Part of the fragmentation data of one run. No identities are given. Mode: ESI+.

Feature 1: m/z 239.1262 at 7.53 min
m/e	Int.
105.0323	100
130.9684	13
112.9540	12
128.9512	11
106.0383	7
163.0800	7
126.9700	7
131.9723	6
115.9801	5
196.8587	5
168.0924	5
129.0602	4
170.9080	4
208.8795	4
113.9646	4
148.9725	4
133.9014	4
116.9745	4
153.0376	4
168.9921	4
178.0792	4
113.9342	4
114.9652	4
135.0468	4
156.9666	4
194.1238	4
110.9639	4
124.9739	4
157.9674	4
147.1168	4
108.9568	4
145.9875	4
222.8378	4
144.0481	3
219.9483	3
123.1165	3

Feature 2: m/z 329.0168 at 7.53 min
m/e	Int.
190.8710	100
200.8681	86
105.0341	75
208.8849	52
172.8617	45
226.8913	32
218.8675	28
132.9766	27
150.9819	24
188.8785	24
202.8704	23
171.8640	22
209.0250	21
207.8842	20
189.8787	19
201.8650	18
106.0374	17
151.9854	16
193.9737	15
169.0004	15
294.8240	14
112.1108	13
161.0940	13
191.8848	12
213.0123	11
99.1008	11
155.8851	11
287.0550	10
282.8852	10
266.9194	10
204.8668	10
116.9670	10
191.0493	9
253.0131	9
204.9106	9
160.9483	9

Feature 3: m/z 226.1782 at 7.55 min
m/e	Int.
97.9679	100
126.9658	48
116.9706	40
113.9661	27
118.9410	26
96.9381	16
101.0614	16
102.9552	14
128.9375	13
129.9697	11
118.9651	10
139.9864	10
100.9441	10
101.9508	10
202.9382	9
117.9799	9
113.9407	9
117.0163	8
128.9621	8
111.1142	8
164.9882	8
211.0046	8
143.9645	8
127.9972	8
130.9863	8
211.0430	8
130.0852	7
100.9316	7
150.0428	7
184.0814	7
115.9759	7
185.9876	7
133.0220	7
126.9877	7
156.9758	7
108.9830	7

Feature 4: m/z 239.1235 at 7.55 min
m/e	Int.
105.0340	100
95.0828	17
112.9516	16
128.9500	16
130.9713	14
113.9641	11
115.9774	11
121.0986	10
148.9755	9
156.9888	8
163.0761	7
129.0502	7
131.9706	7
177.9946	6
106.0361	6
132.9054	6
160.9080	6
189.0282	6
112.1092	6
119.9702	6
178.9372	6
99.0028	6
132.9603	6
170.9095	6
128.9727	5
182.9182	5
193.0457	5
127.0163	5
118.9363	5
135.0538	5
160.9738	5
99.9459	5
197.1286	5
175.9100	5
114.9683	5
193.9272	5

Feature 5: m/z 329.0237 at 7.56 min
m/e	Int.
190.8707	100
208.8834	71
172.8594	71
200.8664	57
218.8779	42
201.8608	36
188.8745	32
226.8914	30
132.9714	24
141.9728	19
150.9821	19
219.8763	18
171.8693	18
200.8921	17
168.9939	16
105.0363	16
134.9905	16
224.9029	16
173.8872	15
228.8673	14
247.8568	14
189.8758	14
254.8702	14
199.8802	13
189.9119	12
206.8878	12
95.0910	12
164.8708	12
264.8689	12
194.9766	12
141.1287	11
191.0172	11
212.9834	11
207.8884	11
145.0976	11
252.8138	11

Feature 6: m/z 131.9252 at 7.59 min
m/e	Int.
97.0082	100
115.9635	69
113.9635	64
98.0075	42
99.0039	31
95.0117	29
124.9630	28
96.0084	27
122.9624	26
117.9572	25
121.9649	23
126.9651	23
106.0135	20
116.9728	19
105.0131	18
104.0148	17
103.0161	15
108.9185	15
101.0087	14
100.0145	14
98.9592	12
126.9217	11
118.9668	11
111.0247	10
120.9111	10
131.9262	10
118.9084	9
128.9615	8
120.0429	8
122.0167	8
129.9726	7
99.9490	7
109.9502	7
105.9888	7
103.9587	6
120.9801	6

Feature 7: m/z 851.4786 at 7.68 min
m/e	Int.
231.1727	100
437.2004	73
441.3042	39
211.1413	31
550.2714	29
409.1995	28
550.2993	28
115.9623	26
324.2242	26
169.1334	25
438.2051	24
442.3003	24
630.8515	24
338.1273	21
183.1457	20
607.3120	17
518.3188	15
631.8474	15
551.2772	14
730.9328	14
616.8351	14
231.2041	13
608.3307	13
118.0921	13
462.3092	13
443.3069	12
503.8177	12
797.8403	12
405.2485	12
737.5125	12
245.1171	11
679.3683	11
410.2406	11
440.9268	11
169.1596	10
735.9172	10

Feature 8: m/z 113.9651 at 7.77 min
m/e	Int.
98.0057	100
107.0113	45
96.0790	23
113.9622	23
99.0010	16
96.0069	13
99.9490	12
104.0080	11
105.0174	11
109.0103	9
97.0149	8
101.0031	8
100.9574	7
106.0220	7
108.9615	6
111.9639	6
104.9696	6

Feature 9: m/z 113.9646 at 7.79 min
m/e	Int.
100.9610	100
100.9446	93
98.0054	89
104.0193	71
99.9485	65
95.9768	57
108.9543	54
94.9547	50
106.9428	48

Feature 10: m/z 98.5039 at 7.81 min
m/e	Int.
96.0076	100
95.9534	56

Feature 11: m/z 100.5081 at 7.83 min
m/e	Int.
98.9874	100
95.9545	87
97.9664	73

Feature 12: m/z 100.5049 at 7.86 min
m/e	Int.
96.0070	100
95.9506	85
98.9638	74
97.9727	64

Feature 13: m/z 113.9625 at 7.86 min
m/e	Int.
98.0052	100
107.0092	35
113.9638	26
97.0101	19
96.0797	12
100.9412	11
111.9671	11
100.9548	10
96.0073	10
108.0101	9
97.9768	9
106.0180	8
102.0004	8
99.0052	7
103.9458	7
104.9663	7
102.9516	7
104.9563	7
112.1073	6
97.9364	5
99.0476	5

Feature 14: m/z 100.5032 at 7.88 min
m/e	Int.
95.9536	100

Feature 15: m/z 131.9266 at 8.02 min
m/e	Int.
97.0083	100
113.9630	71
98.0052	50
115.9632	36
122.9623	33
124.9637	33
96.0090	29
117.9593	26
126.9660	22
95.0118	21
107.0096	19
123.9639	18
104.0170	16
105.0139	14
130.0677	14
116.9700	13
113.0209	12
118.9676	11
106.0131	11
121.9654	9
127.9780	9
128.9617	8
120.9662	7
98.9615	6
113.9897	6
118.9037	6
109.0198	6
118.0377	5
98.9965	5
125.9541	5
112.9664	5
108.9869	5
110.0186	5
119.9701	5
128.9240	4
100.0101	4

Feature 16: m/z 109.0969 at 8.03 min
m/e	Int.
99.9477	100
100.9442	11
95.9537	9
96.0085	7
98.9609	6
97.9517	5
97.9320	5
104.9621	5
101.9475	3

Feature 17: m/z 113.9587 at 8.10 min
m/e	Int.
98.0066	100
113.9613	42
105.0148	40
100.9564	30
97.0085	27
99.0060	24
107.0117	18
108.0100	17
106.9489	15
100.0048	15
103.0133	14
95.0243	12
112.0711	12
96.0772	11
99.9463	11
97.0652	10
112.1130	10

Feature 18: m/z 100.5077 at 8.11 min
m/e	Int.
98.9616	100

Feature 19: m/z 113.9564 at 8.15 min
m/e	Int.
98.0075	100
107.0130	43
96.0088	34
102.9510	31
105.0143	30
99.0042	25
103.0163	24
100.9404	22
97.0673	22
99.0185	18
108.0152	16
102.0074	16
112.1217	16
98.9875	15
107.9638	15
98.9595	15
101.9728	14
109.0187	14
96.0835	14
97.0822	13
108.9574	13

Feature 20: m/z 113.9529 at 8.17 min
m/e	Int.
98.0066	100
105.0130	36
99.0022	14
100.9538	14
96.0069	13
97.9654	12
103.9450	9
108.9632	8
99.9457	8
96.0799	7
97.0101	6
100.0058	6
112.1149	6
110.9724	6
97.0646	6
108.0105	5
102.9522	5
98.9618	5
109.0188	5
107.0222	5
112.0228	5
94.9981	5

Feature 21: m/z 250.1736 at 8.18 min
m/e	Int.
115.9591	100
133.9692	35
113.9654	19
178.9250	18
116.9658	11
196.9627	11
156.9827	10
180.9237	9
144.9133	9
225.0425	9
195.1132	8
224.9297	8
162.9217	7
188.9198	7
182.0053	7
150.9204	7
186.0613	7
96.9971	7
190.9053	7
236.8389	6
111.0819	6
170.0096	6
238.9658	6
119.8749	6
130.0802	6
160.9323	6
172.9157	6
203.1129	6
145.0629	6
183.9858	6
216.9065	6
182.0443	5
120.0924	5
177.0710	5
146.9199	5
157.0451	5

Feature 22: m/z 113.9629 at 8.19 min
m/e	Int.
100.9571	100
103.9433	51
98.0067	43
109.9456	41
105.0130	40
104.9505	34
98.9533	32
107.9461	27
111.9327	26
105.9428	23
102.9511	22
113.9635	19
101.9575	14

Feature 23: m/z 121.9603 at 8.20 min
m/e	Int.
99.9479	100
109.9426	40
117.9622	13
103.0521	13
100.9447	10
110.9381	10
95.0593	8
98.9529	7
116.9742	6
113.9654	5

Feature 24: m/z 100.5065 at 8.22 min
m/e	Int.
98.0932	100
98.9495	86
95.9610	84

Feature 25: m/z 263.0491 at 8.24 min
m/e	Int.
225.0397	100
207.0322	43
191.0020	25
226.0439	18
208.0328	17
227.0365	13
209.0343	12
113.9619	10
209.0121	9
110.0701	8
148.9936	6
165.9993	6
130.9773	6
188.9092	6
192.0166	6
128.9850	5
198.9264	5
244.8898	5
225.1046	5
209.0800	5
228.0681	5
170.0327	5
193.9658	5
118.9606	4
155.0006	4
194.0065	4
245.8481	4
180.9416	4
210.0117	4
161.0423	4
182.9062	4
191.9966	4
193.0654	4
196.9323	4
203.1380	4
182.8878	4

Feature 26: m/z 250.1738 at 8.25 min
m/e	Int.
115.9596	100
133.9704	31
113.9641	23
188.9159	14
179.0168	12
196.9368	11
145.9165	10
209.8713	10
114.9580	10
114.9799	10
142.9786	10
96.9404	9
116.9595	9
183.9908	9
131.0838	8
162.9275	8
175.0465	8
168.9613	7
177.9267	7
160.9108	7
218.9099	7
121.0111	7
162.1314	7
111.9834	7
174.9853	7
117.9593	7
178.9325	7
144.9156	7
166.9557	7
144.9407	7
158.0939	7
182.9955	7
96.9605	6
102.9950	6
145.9642	6
169.1109	6

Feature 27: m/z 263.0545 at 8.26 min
m/e	Int.
225.0397	100
207.0339	41
209.0146	26
190.9968	25
226.0422	22
208.0296	19
227.0362	16
115.9656	15
100.9685	10
122.0870	9
196.9259	9
172.9574	8
111.0712	8
112.9411	8
127.9986	8
118.9623	8
97.0265	7
121.0630	7
173.0000	7
224.9198	7
135.0447	7
192.9971	7
117.8641	6
169.0402	6
140.9092	6
151.1201	6
136.9662	6
168.9345	6
113.9710	6
118.9184	6
127.1220	6
128.9576	6
192.0072	6
182.8674	6
95.0884	6
181.0078	6

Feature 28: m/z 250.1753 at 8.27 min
m/e	Int.
115.9595	100
133.9697	40
113.9656	38
225.0391	18
116.9638	14
216.9235	14
224.9201	13
117.9584	12
147.0738	11
151.0347	11
148.1251	11
196.9356	10
206.9248	10
172.9182	9
242.8493	9
137.9772	9
102.9500	9
209.0973	9
144.9605	9
121.0690	8
155.0323	8
170.1005	8
180.9138	8
124.9410	8
227.0396	8
118.0574	8
162.9369	8
195.0729	8
101.9593	8
144.9132	8
144.9368	8
100.9693	7
112.9680	7
226.9196	7
97.9167	7
230.8404	7

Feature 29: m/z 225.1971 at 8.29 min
m/e	Int.
97.9688	100
191.0013	42
113.9636	39
209.0117	27
116.9732	18
126.9673	18
207.0350	17
192.0011	13
210.0115	12
95.0848	12
192.9954	10
98.9716	10
118.9433	10
211.0079	9
141.9583	9
208.0330	9
128.9602	8
117.9804	8
115.9806	7
127.9758	6
96.9362	6
131.9741	6
99.9672	6
133.0103	5
100.9310	4
164.9824	4
207.0635	4
194.9907	4
101.9490	4
118.9960	4
223.0270	4
180.9891	3
114.9528	3
189.0212	3
152.0254	3
109.0981	3

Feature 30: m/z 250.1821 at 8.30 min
m/e	Int.
115.9589	100
116.9594	24
133.9717	17
114.9608	15
113.9614	13
178.9278	10
206.9155	9
180.9121	8
116.9198	8
152.9946	7
147.9839	7
131.0902	7
112.0850	6
130.9452	6
180.9374	6
97.9649	6
161.0874	6
224.9312	6
115.0086	6
132.9727	6
97.0319	6
143.1029	5
163.1297	5
143.0789	5
154.9612	5
97.0649	5
180.8902	5
175.1325	5
141.9525	5
150.9896	5
216.9084	5
110.0761	5
172.8546	5
165.0356	5
172.9255	5
114.0015	5

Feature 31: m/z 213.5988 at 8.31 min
m/e	Int.
131.9293	100
133.9266	49
149.9382	42
113.9641	25
151.9365	22
129.9330	12
109.1007	11
142.9893	10
122.9922	9
156.9943	9
112.9715	8
122.0277	7
150.9581	7
169.9958	6
138.9826	6
149.0218	6
104.9923	6
171.0129	6
102.9807	6
195.0132	6
195.0477	6
134.9904	5
176.9388	5
212.0454	5
152.0506	5
169.0752	5
98.9843	5
105.0669	5
141.0311	5
114.0193	5
163.0001	5
144.0621	5
178.9929	5
169.9744	5
147.1105	5
95.0817	5

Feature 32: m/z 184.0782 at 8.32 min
m/e	Int.
97.9688	100
113.9637	25
126.9665	18
118.9399	15
116.9713	14
100.9326	8
98.9704	8
128.9388	6
127.9775	5
96.9381	4
116.9879	4
101.9607	3
131.9728	3
103.0521	3
117.9502	3
115.9789	3
124.8945	3
96.9596	2
132.9548	2
102.9449	2
119.9438	2
100.9668	2

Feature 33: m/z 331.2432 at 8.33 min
m/e	Int.
95.0837	100
121.0990	81
107.0855	46
139.1114	45
190.8705	41
97.0994	40
165.1239	38
95.0479	37
172.8571	36
123.0819	35
141.1257	35
200.8633	30
97.0641	30
135.1195	30
109.1000	28
119.0837	26
191.8770	23
208.8786	23
149.0963	22
127.1100	21
133.1015	20
101.0581	20
204.8775	19
185.1151	18
203.8724	18
147.1124	17
147.1267	17
207.0419	17
218.8692	17
226.8868	17
122.1063	16
123.1210	15
126.9880	15
188.8731	14
117.0699	13
200.1734	13

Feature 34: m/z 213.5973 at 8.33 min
m/e	Int.
131.9287	100
133.9247	27
149.9394	12
113.9625	11
130.9291	7
151.9385	7
129.9352	6
210.0365	5
141.0040	5
183.0355	5
132.9334	5
110.0722	5
95.0844	5
114.9623	5
126.9816	4
145.0272	4
143.1187	4
156.9765	4
150.9824	4
174.9820	4
105.0412	4
180.0957	4
182.0072	4
141.0498	3
165.9788	3
128.0380	3
142.9975	3
156.9930	3
197.0093	3
161.0757	3
197.0496	3
155.9678	3
183.0070	3
163.9505	3
165.0016	3
132.9628	3

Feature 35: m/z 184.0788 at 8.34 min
m/e	Int.
97.9684	100
118.9417	19
113.9634	19
116.9723	13
100.9302	12
126.9678	11
128.9390	10
98.9678	6
96.9372	6
127.9759	5
114.9655	4
136.9509	4
117.9482	4
115.9799	4
118.9677	3
131.9740	3
132.9560	3
112.9610	3
150.9733	3
99.9341	2
102.9512	2
117.9717	2
108.9523	2

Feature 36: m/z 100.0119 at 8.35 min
m/e	Int.
97.9302	100
95.9520	89
97.9528	87

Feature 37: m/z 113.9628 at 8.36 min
m/e	Int.
100.9428	100
103.9460	51
111.9385	45
110.9435	32
104.9579	28
98.9547	25
108.9576	25
106.9543	24
100.9912	23
94.9387	23
102.9493	23
113.9607	19

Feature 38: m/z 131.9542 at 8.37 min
m/e	Int.
97.0080	100
113.9626	62
115.9622	51
96.0078	38
98.0062	34
124.9638	32
116.9738	26
117.9577	20
108.9115	19
103.0148	18
122.9633	18
126.9623	16
121.9643	16
95.0110	15
106.0180	12
104.0129	10
127.9529	10
118.9639	10
108.9684	10
128.9564	8
101.0132	8
100.0113	7
112.9597	7
99.0108	7
98.9582	6
125.9564	6
105.0251	6
114.9625	6
124.9866	6
118.9130	5
97.9513	5
130.1578	5
120.9641	5
97.9682	5
127.9867	5
107.0086	4

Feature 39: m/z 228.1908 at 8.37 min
m/e	Int.
95.0864	100
128.9600	27
116.9676	25
97.9697	19
126.9685	16
117.9798	13
100.9658	11
99.0266	10
111.0457	10
118.9642	9
101.9651	9
141.9528	9
119.9745	9
143.8634	9
115.9647	8
144.0064	8
174.9156	8
117.9390	8
103.0997	8
132.0495	8
140.9639	8
212.8850	8
135.9401	8
152.9920	8
113.9658	8
114.0924	7
130.9688	7
95.0545	7
132.9513	7
97.0994	7
119.9914	7
129.0693	7
180.9581	7
201.0523	7
212.0051	7
96.0894	7

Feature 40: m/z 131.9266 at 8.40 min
m/e	Int.
113.9635	100
97.0082	76
98.0056	51
115.9619	48
117.9574	38
96.0085	37
124.9633	36
122.9634	29
107.0120	20
118.9660	20
104.0162	20
106.0137	20
126.9629	20
103.0173	16
116.9696	16
108.9614	14
128.9624	13
114.9664	13
108.0174	12
123.9663	10
105.0196	9
131.9267	9
113.0207	9
112.9665	8
95.0130	8
121.9652	7
122.9270	7
117.9915	7
119.9532	6
104.9524	6
129.9782	5
106.9936	5
98.9631	5
101.0073	5
110.0329	5
124.9888	5

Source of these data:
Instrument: compact
Preparation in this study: Cultures grown on Cheese Curd Agar, extracted with acetonitrile, analysed by LC-MS/MS on a Bruker compact instrument.
Study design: Wild type and laeA regulator mutant Penicillium solitum were grown on cheese curd agar and extracted with acetonitrile. The design compares the secondary metabolite profiles of the mutant with wild type, with an uninoculated agar control.
Medium: Cheese Curd Agar
Extract: acetonitrile
Run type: medium control
Method: LC-MS/MS, Bruker compact
Data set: 20200304 WT laeA P.solitum extracts
